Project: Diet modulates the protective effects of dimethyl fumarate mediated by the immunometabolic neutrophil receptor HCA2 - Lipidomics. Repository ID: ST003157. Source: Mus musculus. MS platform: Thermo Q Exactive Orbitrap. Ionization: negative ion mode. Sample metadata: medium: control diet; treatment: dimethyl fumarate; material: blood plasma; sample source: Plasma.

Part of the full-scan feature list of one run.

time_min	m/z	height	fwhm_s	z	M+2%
14.33	974.5756	1.4e5	14	1	-
14.33	1042.5640	1.4e5	14	1	-
14.33	1028.6234	1.3e5	19	1	-
14.33	734.5003	1.2e5	90	-	-
14.33	830.6332	1.2e5	7	-	-
14.33	908.6472	9.7e4	19	1	-
14.33	1096.6114	9.1e4	16	1	-
14.33	978.6461	8.8e4	19	-	-
14.33	1110.5520	7.9e4	14	1	-
14.33	1164.5987	7.6e4	14	1	-
14.33	1178.5410	5.7e4	14	1	-
14.33	1232.5846	4.8e4	19	1	-
14.33	1246.5281	4.7e4	9	-	-
14.33	1046.6347	4.4e4	25	-	-
14.33	1494.9069	4.2e4	25	1	-
14.37	940.6744	1.8e5	13	1	-
14.37	854.6748	6.2e4	16	-	-
14.37	1008.6632	5.7e4	11	-	-
14.37	1114.6215	4.1e4	14	-	-
14.37	1300.5719	4.1e4	16	1	-
14.41	826.6814	5.4e5	13	1	14
14.41	1225.8196	1.8e5	13	1	27
14.41	1179.8157	1.1e5	12	1	-
14.41	889.6773	1.0e5	13	1	-
14.41	864.6587	7.2e4	20	1	-
14.41	1293.8070	5.1e4	9	1	-
14.41	666.6072	4.1e4	11	-	-
14.44	657.3351	1.5e5	11	-	-
14.44	934.6195	1.2e5	18	1	-
14.44	944.6791	1.1e5	20	1	-
14.44	714.8470	6.1e4	22	-	-
14.44	810.6490	4.6e4	16	-	-
14.44	666.8431	4.2e4	13	-	-
14.44	848.6644	4.2e4	11	-	-
14.48	866.6315	7.9e5	18	1	-
14.48	665.3670	7.4e5	11	1	30
14.48	675.3956	6.0e5	11	1	-
14.48	848.5823	5.0e5	13	1	-
14.48	588.8996	4.6e5	16	1	-
14.48	520.9117	3.6e5	19	1	-
14.48	656.8877	2.9e5	22	1	-
14.48	655.3380	2.4e5	11	-	-
14.48	916.5703	2.4e5	11	1	-
14.48	984.5581	2.2e5	11	1	19
14.48	602.9155	2.2e5	13	-	-
14.48	702.5471	2.1e5	14	1	-
14.48	724.8755	2.0e5	18	-	-
14.48	742.5783	1.9e5	14	1	-
14.48	1052.5455	1.7e5	11	1	-
14.48	452.9240	1.6e5	16	-	-
14.48	534.9272	1.6e5	18	-	-
14.48	1120.5324	1.5e5	11	1	-
14.48	670.9036	1.3e5	19	-	-
14.48	378.1542	1.3e5	19	1	-
14.48	792.8632	1.1e5	18	-	-
14.48	738.8914	1.0e5	19	-	-
14.48	311.2024	1.0e5	19	-	-
14.48	1256.5045	9.7e4	11	-	-
14.48	339.2005	9.5e4	25	-	-
14.48	311.1693	9.1e4	25	-	-
14.48	316.9482	8.9e4	22	-	-
14.48	578.8705	8.0e4	29	-	-
14.48	315.0422	7.0e4	61	-	-
14.48	646.8592	7.0e4	20	-	-
14.48	565.4408	6.9e4	11	-	-
14.48	806.8791	6.7e4	22	-	-
14.48	394.8914	6.5e4	19	-	-
14.48	294.1798	6.3e4	14	-	-
14.48	860.8507	5.9e4	23	-	-
14.48	384.9361	5.8e4	19	-	-
14.48	782.8343	5.4e4	22	-	-
14.48	632.9266	5.4e4	23	-	-
14.48	466.9395	5.1e4	23	-	-
14.48	928.5906	5.0e4	19	-	-
14.48	564.9382	5.0e4	16	-	-
14.48	1324.4906	5.0e4	11	-	-
14.48	810.5662	4.8e4	11	-	-
14.48	510.8827	4.7e4	42	-	-
14.48	582.8822	4.7e4	26	-	-
14.48	874.8669	4.4e4	29	-	-
14.48	1185.7386	4.1e4	16	1	-
14.48	1138.5815	4.1e4	16	-	-
14.48	598.8555	4.0e4	19	-	-
14.48	928.8392	3.9e4	19	-	-
14.53	814.6440	4.4e5	15	1	-
14.53	768.6384	2.6e5	15	1	-
14.53	680.6220	1.3e5	11	-	-
14.53	1319.5737	1.3e5	18	1	-
14.53	896.6402	8.5e4	14	-	-
14.53	860.6022	7.2e4	20	1	70
14.53	1455.5514	6.2e4	15	1	-
14.53	459.3281	6.1e4	47	-	-
14.53	1034.5648	4.6e4	25	-	-
14.53	1309.5448	3.9e4	13	-	-
14.59	984.7098	7.5e5	13	1	19
14.59	783.6399	5.7e5	18	1	15
14.59	979.6381	5.3e5	16	1	18
14.59	1047.6259	3.6e5	18	1	20
14.59	801.6683	3.1e5	13	1	-
14.59	1115.6124	2.7e5	18	1	26
